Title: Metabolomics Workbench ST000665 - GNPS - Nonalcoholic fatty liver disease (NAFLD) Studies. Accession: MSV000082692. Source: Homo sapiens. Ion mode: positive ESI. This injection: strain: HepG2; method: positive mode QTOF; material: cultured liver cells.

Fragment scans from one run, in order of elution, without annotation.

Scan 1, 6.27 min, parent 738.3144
597.4822 100
184.0729 28
733.5505 17
721.5555 16
732.5440 16
720.5547 8
684.4823 8
186.0777 8
549.4843 7
623.4952 7

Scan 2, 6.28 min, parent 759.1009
184.0730 100
185.0756 13
125.0000 7

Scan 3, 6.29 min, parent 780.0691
759.5718 100
184.0731 77
758.5669 65
721.4738 51
760.5742 43
597.4828 33
575.4980 10
733.5519 7
185.0776 6
732.5513 6

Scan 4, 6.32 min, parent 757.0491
184.0732 100
732.5514 39
754.5331 38
755.5342 31
733.5567 27
757.0508 10
721.4844 7
597.4847 6
695.4565 6
598.4841 6

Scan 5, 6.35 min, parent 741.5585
600.5026 100
732.5491 10
599.4990 10
733.5536 9

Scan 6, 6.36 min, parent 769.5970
580.5355 100
579.5280 14
758.5644 14
752.5493 7

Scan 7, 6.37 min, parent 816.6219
758.5638 100
816.6098 18
184.0724 16
631.5537 13

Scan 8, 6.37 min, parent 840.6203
782.5645 100
655.5604 51
184.0718 15
699.5284 5

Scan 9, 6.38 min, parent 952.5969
758.5638 100
952.5911 21
184.0723 10

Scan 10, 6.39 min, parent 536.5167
518.4929 100
262.2532 100
280.2632 15
500.4798 13
250.2533 9

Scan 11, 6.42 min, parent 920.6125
643.5643 100
903.5939 13
920.6224 10

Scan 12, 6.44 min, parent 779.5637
638.5184 100
758.5659 82
184.0727 73
759.5685 62
594.5509 56
732.5526 23
733.5528 17
721.5503 8
637.5174 6
593.5478 6

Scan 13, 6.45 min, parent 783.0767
184.0734 100
185.0760 6

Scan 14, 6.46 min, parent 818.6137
760.5730 100
818.6136 22
184.0727 15
759.5703 14
633.5693 7
808.5775 4

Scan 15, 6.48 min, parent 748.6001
184.0731 100
185.0760 35
186.0773 15
746.1724 5

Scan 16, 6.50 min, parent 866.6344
808.5812 100
866.6325 17
184.0729 12
767.5369 7
626.5193 6

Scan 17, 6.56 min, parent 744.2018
603.5239 100
602.5195 49
601.5123 13
184.0726 4

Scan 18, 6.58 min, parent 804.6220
746.5676 100
184.0733 18
619.5636 7
663.5322 5

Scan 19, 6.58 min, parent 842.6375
784.5825 100
842.6351 16
184.0735 13

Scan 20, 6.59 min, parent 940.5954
746.5667 100
940.5938 26
184.0729 11

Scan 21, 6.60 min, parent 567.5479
567.5496 100
59.0616 17
532.4369 17
250.2509 13
311.2612 10
297.2453 7
549.4847 7
296.2390 7
298.2430 7
312.2554 6

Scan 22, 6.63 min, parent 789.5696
184.0733 100
604.5358 87
772.5778 73
784.5822 68
731.6034 62
648.5037 57
746.4860 31
186.0766 17
185.0754 16
603.5330 12

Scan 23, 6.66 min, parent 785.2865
184.0729 100
185.0758 29
783.0641 10
124.9998 6

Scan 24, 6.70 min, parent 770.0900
628.5308 100
184.0723 47
629.5337 39
627.5234 17
734.5685 9
756.5477 8
626.5146 7
735.5660 5
736.5730 4

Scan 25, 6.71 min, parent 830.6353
772.5793 100
184.0723 16
645.5798 5

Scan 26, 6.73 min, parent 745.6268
604.5247 100
184.0729 95
734.5608 37
602.5201 23
603.5197 13
589.5187 7
697.4634 6
185.0773 6
735.5605 5
736.5695 4

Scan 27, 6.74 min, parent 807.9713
184.0727 100
624.4980 34
748.4915 25
785.5908 7
786.6119 6
784.5873 6
734.5744 6
749.4900 5
786.5765 4
761.5844 4

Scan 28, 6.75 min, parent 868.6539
810.5972 100
184.0739 15
727.5661 13
683.5956 10

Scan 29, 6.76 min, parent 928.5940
734.5653 100
928.5942 25
184.0712 11

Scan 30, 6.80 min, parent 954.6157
760.5836 100
954.6125 24
184.0731 10
